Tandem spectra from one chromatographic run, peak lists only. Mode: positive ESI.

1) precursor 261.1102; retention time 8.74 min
strong (>30%): 183.095 189.148 203.112 217.132 228.910 261.114
medium (5-30%): 132.033 149.131 227.166
weak (<5%): 210.862 234.210

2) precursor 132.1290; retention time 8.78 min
strong (>30%): 86.114 132.129
medium (5-30%): 87.116 92.021 98.026 108.114 108.879 111.045 118.120
weak (<5%): 78.069 116.992 121.046

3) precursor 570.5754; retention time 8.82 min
strong (>30%): 277.239 295.252 317.234 570.572
medium (5-30%): 101.079 132.126 133.112 151.144 186.180 195.143 213.152 227.077 259.217 296.249 411.431 412.447 553.536 554.551

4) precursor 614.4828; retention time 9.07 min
strong (>30%): 597.459 614.491
medium (5-30%): 89.057 111.080 119.087 177.118 193.124 194.996 197.117 239.093 289.200 293.165 353.215 357.065 411.452 611.190 612.470 612.559

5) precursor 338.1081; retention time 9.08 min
strong (>30%): 338.106
medium (5-30%): 88.075 111.141 151.098 174.786 182.104 184.073 187.081 226.118 244.928 266.942 268.920 269.103 274.879 278.135 321.179 329.169 336.207

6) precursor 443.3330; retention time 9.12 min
strong (>30%): 443.335
medium (5-30%): 109.101 111.078 155.108 163.152 219.207 237.052 237.142 259.038 309.280 316.950 333.122 337.304 343.300 389.166 389.237 425.374 441.217

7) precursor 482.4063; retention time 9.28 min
strong (>30%): 133.085 271.165 283.201 337.109 465.377 466.387 482.400
medium (5-30%): 89.057 121.060 149.059 217.138 226.222 239.141 255.248 284.936 285.181 315.294 318.123

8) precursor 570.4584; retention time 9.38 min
strong (>30%): 553.428 568.474 570.457
medium (5-30%): 78.020 99.081 127.148 133.084 209.120 227.034 234.231 273.254 297.238 307.279 365.150 535.443 567.459 567.567 568.389

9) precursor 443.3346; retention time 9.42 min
strong (>30%): 443.334
medium (5-30%): 103.996 177.022 179.073 181.088 216.962 225.041 225.098 270.112 311.299 312.173 323.134 333.107 389.170 399.187 399.223 441.371
weak (<5%): 343.167

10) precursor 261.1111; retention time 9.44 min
strong (>30%): 261.109
medium (5-30%): 106.973 109.072 119.850 186.061 207.138 218.138
weak (<5%): 227.125

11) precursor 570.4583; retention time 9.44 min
strong (>30%): 553.439 568.460 570.458
medium (5-30%): 127.149 133.086 137.136 161.148 177.120 215.177 258.179 277.235 280.232 311.314 419.297 478.275 485.519 504.121 567.454

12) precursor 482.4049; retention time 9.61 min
strong (>30%): 98.980 121.065 133.113 163.079 177.113 215.168 239.148 277.112 282.291 283.184 301.073 337.110 465.379 465.450 466.387 480.341 480.436 482.402

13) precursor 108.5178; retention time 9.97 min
strong (>30%): 86.004 86.976 87.006 96.007 98.014 99.948 105.017 106.034
medium (5-30%): 98.967 99.010

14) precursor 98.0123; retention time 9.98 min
strong (>30%): 86.005 87.004 88.004 88.964 92.945 94.052 95.013 96.010
medium (5-30%): 90.949 92.057 96.077

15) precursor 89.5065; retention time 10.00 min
strong (>30%): 87.004
medium (5-30%): 79.018 81.913 88.004

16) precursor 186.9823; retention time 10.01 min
strong (>30%): 86.954 101.963 102.955 115.966 116.950 117.973 118.969 135.949 135.970 136.966 145.930 163.114 163.966 164.001 164.116 169.099 173.092 181.953

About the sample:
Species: Homo sapiens
Acquired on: maXis
Preparation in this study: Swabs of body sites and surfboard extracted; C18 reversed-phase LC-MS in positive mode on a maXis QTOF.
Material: skin swab: Head
Method: C18 reversed phase, positive mode, maXis
Data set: Surferbiome Ireland
